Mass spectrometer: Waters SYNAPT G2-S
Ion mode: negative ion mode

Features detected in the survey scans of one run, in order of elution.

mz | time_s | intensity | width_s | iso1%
196.920 | 813 | 2.2e2 | 18 | -
424.785 | 813 | 2.2e2 | 12 | -
335.862 | 813 | 2.1e2 | 11 | -
180.974 | 813 | 2.0e2 | 20 | -
184.876 | 813 | 2.0e2 | 11 | -
100.953 | 813 | 1.6e2 | 8 | -
190.872 | 813 | 1.6e2 | 10 | -
136.910 | 813 | 1.6e2 | 12 | -
256.953 | 813 | 1.6e2 | 9 | -
250.841 | 813 | 1.4e2 | 9 | -
187.942 | 813 | 1.4e2 | 14 | -
188.932 | 813 | 1.3e2 | 15 | -
486.775 | 813 | 1.2e2 | 12 | -
144.943 | 813 | 1.1e2 | 7 | -
230.881 | 813 | 8.3e1 | 5 | -
453.787 | 814 | 2.3e2 | 10 | -
339.831 | 814 | 2.0e2 | 9 | -
303.863 | 814 | 1.9e2 | 9 | -
466.818 | 815 | 2.3e2 | 10 | -
103.014 | 815 | 1.1e2 | 27 | -
296.942 | 815 | 1.1e2 | 11 | -
115.944 | 816 | 1.4e2 | 21 | -
136.983 | 816 | 1.3e2 | 12 | -
191.926 | 817 | 1.9e2 | 8 | -
437.812 | 817 | 1.3e2 | 11 | -
460.837 | 817 | 9.4e1 | 7 | -
321.889 | 819 | 1.8e2 | 14 | -
521.772 | 819 | 1.6e2 | 11 | -
358.914 | 819 | 1.5e2 | 14 | -
407.816 | 819 | 1.2e2 | 19 | -
414.828 | 819 | 1.1e2 | 8 | -
173.956 | 820 | 1.5e2 | 10 | -
207.931 | 821 | 2.2e2 | 12 | -
163.942 | 821 | 1.5e2 | 9 | -
114.936 | 821 | 1.1e2 | 8 | -
178.051 | 822 | 1.6e2 | 7 | -
191.906 | 824 | 1.2e2 | 14 | -
482.812 | 824 | 9.1e1 | 5 | -
211.909 | 825 | 1.8e2 | 9 | -
246.940 | 825 | 1.3e2 | 12 | -
305.860 | 825 | 1.3e2 | 16 | -
311.834 | 826 | 1.6e2 | 8 | -
185.884 | 826 | 1.4e2 | 10 | -
359.871 | 827 | 1.1e2 | 7 | -
443.830 | 828 | 1.3e2 | 22 | -
437.812 | 828 | 1.2e2 | 17 | -
158.978 | 829 | 1.3e2 | 10 | -
424.817 | 829 | 1.2e2 | 19 | -
324.864 | 831 | 1.8e2 | 18 | -
117.935 | 832 | 1.3e2 | 25 | -
167.918 | 833 | 2.0e2 | 10 | -
411.972 | 833 | 1.9e2 | 13 | -
132.905 | 833 | 9.9e1 | 5 | -
291.884 | 834 | 2.2e2 | 17 | -
236.929 | 834 | 1.4e2 | 11 | -
146.932 | 834 | 8.6e1 | 14 | -
180.973 | 835 | 1.8e2 | 23 | -
161.925 | 835 | 1.7e2 | 22 | -
149.907 | 836 | 1.7e2 | 10 | -
150.917 | 837 | 2.3e2 | 8 | -
356.831 | 839 | 2.1e2 | 23 | -
163.940 | 839 | 1.7e2 | 9 | -
411.983 | 839 | 1.5e2 | 14 | -
359.869 | 839 | 8.4e1 | 9 | -
151.011 | 840 | 1.9e2 | 4 | -
158.979 | 840 | 1.2e2 | 6 | -
243.880 | 842 | 2.2e2 | 40 | -
211.908 | 842 | 1.8e2 | 15 | -
156.946 | 842 | 7.1e1 | 13 | -
323.855 | 843 | 1.7e2 | 8 | -
246.941 | 844 | 1.0e2 | 6 | -
185.885 | 845 | 9.8e1 | 8 | -
160.893 | 846 | 7.6e1 | 10 | -
222.924 | 848 | 2.3e2 | 8 | -
218.946 | 849 | 2.3e2 | 20 | -
158.082 | 849 | 6.3e1 | 14 | -
102.970 | 850 | 2.2e2 | 6 | -
424.816 | 850 | 1.1e2 | 7 | -
421.843 | 850 | 1.1e2 | 23 | -
488.831 | 850 | 1.0e2 | 12 | -
180.914 | 850 | 9.1e1 | 7 | -
291.880 | 851 | 1.7e2 | 13 | -
437.851 | 851 | 8.3e1 | 7 | -
178.051 | 852 | 8.3e1 | 11 | -
180.923 | 854 | 9.6e1 | 5 | -
158.977 | 854 | 5.5e1 | 6 | -
209.028 | 855 | 1.6e2 | 8 | -
115.943 | 856 | 1.3e2 | 30 | -
237.909 | 856 | 1.0e2 | 8 | -
178.949 | 857 | 1.4e2 | 13 | -
297.898 | 858 | 7.4e1 | 8 | -
230.976 | 858 | 6.4e1 | 10 | -
248.902 | 859 | 8.9e1 | 11 | -
196.922 | 859 | 6.0e1 | 9 | -
159.894 | 860 | 1.1e2 | 33 | -
180.974 | 861 | 1.8e2 | 6 | -
236.930 | 861 | 1.2e2 | 8 | -
206.974 | 861 | 1.2e2 | 15 | -
320.888 | 861 | 1.1e2 | 5 | -
103.014 | 862 | 1.1e2 | 21 | -
247.893 | 863 | 1.3e2 | 9 | -
427.859 | 864 | 1.2e2 | 15 | -
186.930 | 864 | 7.7e1 | 6 | -
194.903 | 866 | 2.2e2 | 8 | -
307.854 | 866 | 1.8e2 | 15 | -
437.845 | 866 | 1.3e2 | 8 | -
146.939 | 867 | 1.9e2 | 8 | -
218.983 | 867 | 7.6e1 | 12 | -
343.914 | 869 | 1.2e2 | 12 | -
204.965 | 869 | 1.1e2 | 15 | -
391.837 | 869 | 7.4e1 | 10 | -
202.954 | 870 | 5.8e1 | 8 | -
218.945 | 871 | 2.2e2 | 10 | -
268.929 | 871 | 1.0e2 | 31 | -
206.972 | 872 | 1.7e2 | 8 | -
320.887 | 872 | 9.3e1 | 6 | -
176.959 | 872 | 8.4e1 | 7 | -
134.036 | 873 | 1.0e2 | 6 | -
359.872 | 874 | 1.2e2 | 11 | -
160.893 | 874 | 8.8e1 | 8 | -
369.859 | 874 | 8.0e1 | 17 | -
151.011 | 874 | 7.4e1 | 13 | -
352.853 | 876 | 2.2e2 | 20 | -
262.857 | 879 | 1.6e2 | 8 | -
180.973 | 879 | 1.6e2 | 8 | -
210.951 | 879 | 1.2e2 | 8 | -
392.781 | 879 | 7.9e1 | 10 | -
243.878 | 880 | 2.2e2 | 8 | -
391.844 | 880 | 1.2e2 | 11 | -
459.828 | 881 | 1.4e2 | 10 | -
323.855 | 881 | 1.2e2 | 13 | -
164.895 | 881 | 7.6e1 | 10 | -
248.956 | 882 | 1.0e2 | 12 | -
204.966 | 883 | 1.1e2 | 6 | -
365.888 | 883 | 1.0e2 | 23 | -
247.894 | 883 | 1.0e2 | 14 | -
307.854 | 884 | 7.8e1 | 6 | -
365.881 | 885 | 1.1e2 | 11 | -
424.816 | 885 | 6.8e1 | 7 | -
143.935 | 888 | 1.8e2 | 10 | -
243.881 | 890 | 1.7e2 | 9 | -
160.892 | 890 | 9.1e1 | 12 | -
103.015 | 891 | 1.2e2 | 14 | -
182.921 | 891 | 6.6e1 | 13 | -
421.848 | 891 | 5.9e1 | 8 | -
248.961 | 892 | 1.1e2 | 27 | -
116.928 | 895 | 2.2e2 | 10 | -
